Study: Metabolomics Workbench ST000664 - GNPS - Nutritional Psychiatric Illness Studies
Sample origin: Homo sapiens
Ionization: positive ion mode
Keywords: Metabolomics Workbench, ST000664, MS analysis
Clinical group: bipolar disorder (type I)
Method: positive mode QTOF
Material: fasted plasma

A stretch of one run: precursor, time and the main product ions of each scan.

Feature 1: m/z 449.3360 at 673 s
picco 59.0629: 100,
picco 195.0334: 37,
picco 254.0907: 10,
picco 255.2100: 10,
picco 368.3477: 14,
picco 391.0670: 6,
picco 449.3386: 81

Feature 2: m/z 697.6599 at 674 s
picco 59.0620: 26,
picco 135.1159: 2,
picco 147.1141: 2,
picco 161.1333: 3,
picco 309.2932: 2,
picco 397.3828: 36,
picco 398.3854: 56,
picco 413.4612: 4,
picco 582.5593: 5,
picco 697.6600: 100

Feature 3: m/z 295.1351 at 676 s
picco 116.9690: 57,
picco 134.9797: 7,
picco 152.9888: 3,
picco 195.0371: 100,
picco 237.0834: 100,
picco 295.1392: 4

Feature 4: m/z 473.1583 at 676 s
picco 116.9681: 17,
picco 134.9769: 2,
picco 195.0360: 92,
picco 201.0522: 2,
picco 237.0832: 100,
picco 253.0977: 2,
picco 279.0923: 19,
picco 387.8902: 6,
picco 390.9650: 2,
picco 473.1558: 26

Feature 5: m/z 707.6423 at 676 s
picco 59.0635: 27,
picco 195.0413: 8,
picco 630.5560: 2,
picco 647.5527: 6,
picco 647.5976: 10,
picco 689.6648: 6,
picco 707.6442: 100

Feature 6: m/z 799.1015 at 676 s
picco 217.0188: 52,
picco 393.0342: 3,
picco 411.0457: 100,
picco 587.0605: 3,
picco 605.0717: 27,
picco 799.1005: 9

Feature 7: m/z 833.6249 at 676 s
picco 59.0655: 18,
picco 180.9811: 18,
picco 195.0356: 100,
picco 369.2421: 21,
picco 369.3424: 9,
picco 398.3486: 9,
picco 405.2144: 9,
picco 650.5806: 34,
picco 671.5719: 17,
picco 773.5546: 12,
picco 774.5223: 49,
picco 775.6149: 19,
picco 833.6207: 16

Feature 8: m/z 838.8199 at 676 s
picco 537.5220: 21,
picco 551.4959: 13,
picco 565.5517: 100,
picco 579.5288: 7,
picco 593.5745: 2,
picco 621.5976: 4,
picco 821.7975: 11

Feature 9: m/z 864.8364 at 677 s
picco 563.5355: 18,
picco 565.5536: 70,
picco 577.5156: 17,
picco 579.5305: 4,
picco 591.5676: 100,
picco 593.5874: 7,
picco 605.5580: 3,
picco 619.6006: 5,
picco 847.8038: 17,
picco 864.8277: 85

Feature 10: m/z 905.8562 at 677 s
picco 59.0631: 11,
picco 369.3574: 5,
picco 577.5236: 3,
picco 578.5096: 9,
picco 578.5358: 6,
picco 603.5319: 24,
picco 604.5347: 53,
picco 605.5429: 58,
picco 606.5497: 100,
picco 606.6022: 5,
picco 607.5352: 6,
picco 618.5570: 4,
picco 631.5808: 5,
picco 632.5901: 8,
picco 633.5792: 6,
picco 870.7780: 3,
picco 888.8024: 4,
picco 902.9067: 6

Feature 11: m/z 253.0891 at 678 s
picco 59.0637: 45,
picco 88.9373: 3,
picco 114.9536: 3,
picco 116.9689: 71,
picco 134.9803: 6,
picco 152.9900: 2,
picco 195.0376: 100,
picco 253.0925: 10

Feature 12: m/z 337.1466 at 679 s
picco 59.0628: 30,
picco 116.9657: 3,
picco 118.9799: 3,
picco 126.0926: 2,
picco 132.9611: 3,
picco 143.1149: 4,
picco 201.0468: 24,
picco 216.9416: 6,
picco 217.0227: 2,
picco 238.0877: 6,
picco 276.9983: 2,
picco 277.1092: 3,
picco 279.0934: 100,
picco 337.1457: 25

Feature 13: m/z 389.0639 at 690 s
picco 116.9680: 27,
picco 134.9789: 4,
picco 195.0359: 100,
picco 371.0534: 21,
picco 389.0637: 7

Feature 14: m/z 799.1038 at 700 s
picco 217.0181: 54,
picco 393.0374: 3,
picco 411.0459: 100,
picco 587.0613: 4,
picco 605.0729: 27,
picco 799.1064: 16

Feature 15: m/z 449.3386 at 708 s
picco 59.0629: 89,
picco 116.9686: 3,
picco 195.0358: 12,
picco 196.0360: 3,
picco 197.0393: 5,
picco 238.9964: 3,
picco 253.0910: 2,
picco 254.9738: 3,
picco 272.9799: 3,
picco 318.9849: 2,
picco 345.0065: 3,
picco 361.0334: 4,
picco 373.0538: 3,
picco 389.1147: 2,
picco 390.9738: 3,
picco 391.1703: 2,
picco 414.3445: 4,
picco 449.3390: 100

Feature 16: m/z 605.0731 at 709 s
picco 217.0176: 100,
picco 411.0465: 91,
picco 544.9221: 2,
picco 605.0748: 11

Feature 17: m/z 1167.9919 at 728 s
picco 429.3727: 100,
picco 430.3807: 3,
picco 445.3675: 35,
picco 503.4206: 4,
picco 1167.9941: 86

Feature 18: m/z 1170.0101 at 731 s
picco 59.0631: 1,
picco 429.3721: 45,
picco 430.3771: 24,
picco 431.3789: 5,
picco 445.3666: 11,
picco 446.3714: 6,
picco 447.3749: 2,
picco 488.4311: 3,
picco 503.4185: 1,
picco 504.4282: 2,
picco 724.6464: 2,
picco 813.7087: 1,
picco 831.7203: 2,
picco 1111.9500: 2,
picco 1170.0107: 100

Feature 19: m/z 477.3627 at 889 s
picco 59.0631: 100,
picco 195.0362: 30,
picco 217.0152: 15,
picco 223.0277: 13,
picco 259.0642: 9,
picco 263.0189: 10,
picco 283.1185: 10,
picco 283.2271: 11,
picco 314.9825: 19,
picco 345.0928: 13,
picco 347.9979: 9,
picco 356.9695: 9,
picco 372.9395: 8,
picco 372.9927: 15,
picco 416.9857: 18,
picco 417.0490: 33,
picco 442.3199: 9,
picco 460.2829: 42

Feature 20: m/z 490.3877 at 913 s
picco 59.0635: 6,
picco 100.1127: 31,
picco 116.9670: 5,
picco 134.9765: 2,
picco 174.1325: 6,
picco 195.0354: 61,
picco 196.0405: 29,
picco 237.0839: 100,
picco 238.0861: 87,
picco 295.1371: 8,
picco 296.1395: 20,
picco 296.1610: 3,
picco 395.2276: 6,
picco 427.0205: 3,
picco 432.1136: 25,
picco 455.3296: 7,
picco 473.2947: 4,
picco 490.3924: 97

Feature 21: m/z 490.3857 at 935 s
picco 59.0617: 10,
picco 83.0889: 3,
picco 100.1130: 39,
picco 116.9687: 8,
picco 134.9823: 4,
picco 195.0358: 57,
picco 196.0401: 29,
picco 217.0183: 5,
picco 237.0828: 99,
picco 238.0851: 100,
picco 254.0927: 4,
picco 295.1353: 15,
picco 296.1390: 25,
picco 432.1114: 14,
picco 432.2742: 7,
picco 455.3421: 6,
picco 473.2442: 3,
picco 490.3885: 64

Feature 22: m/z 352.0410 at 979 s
picco 59.0625: 2,
picco 146.8743: 17,
picco 148.8891: 24,
picco 195.0376: 3,
picco 232.9176: 4,
picco 232.9829: 100,
picco 250.9936: 21,
picco 292.0171: 7,
picco 293.0045: 68,
picco 311.0146: 13,
picco 352.0416: 18

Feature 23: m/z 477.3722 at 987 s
picco 59.0630: 55,
picco 195.0369: 24,
picco 217.0156: 10,
picco 259.0636: 7,
picco 269.0000: 4,
picco 269.0285: 4,
picco 283.2201: 3,
picco 314.9867: 16,
picco 315.1692: 4,
picco 356.9978: 10,
picco 372.9350: 6,
picco 372.9646: 3,
picco 416.9826: 17,
picco 417.0547: 25,
picco 417.1507: 3,
picco 442.3188: 3,
picco 460.2777: 10,
picco 477.3685: 100

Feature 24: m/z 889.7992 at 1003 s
picco 59.0628: 8,
picco 195.0359: 1,
picco 217.0213: 1,
picco 745.5018: 1,
picco 804.5270: 2,
picco 804.5488: 3,
picco 829.5583: 1,
picco 889.7924: 100

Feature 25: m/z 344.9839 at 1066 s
picco 59.0631: 2,
picco 104.9929: 27,
picco 180.9785: 5,
picco 181.0145: 8,
picco 199.0252: 3,
picco 225.0079: 2,
picco 262.9814: 100,
picco 328.0822: 7,
picco 344.9842: 79

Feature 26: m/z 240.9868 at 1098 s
picco 54.9888: 3,
picco 71.9533: 3,
picco 98.9764: 100,
picco 116.9870: 4,
picco 140.0025: 35,
picco 158.9966: 21,
picco 159.0316: 5,
picco 177.0074: 3,
picco 180.9786: 18,
picco 181.0281: 3,
picco 200.0228: 7,
picco 200.0576: 4,
picco 240.9870: 11
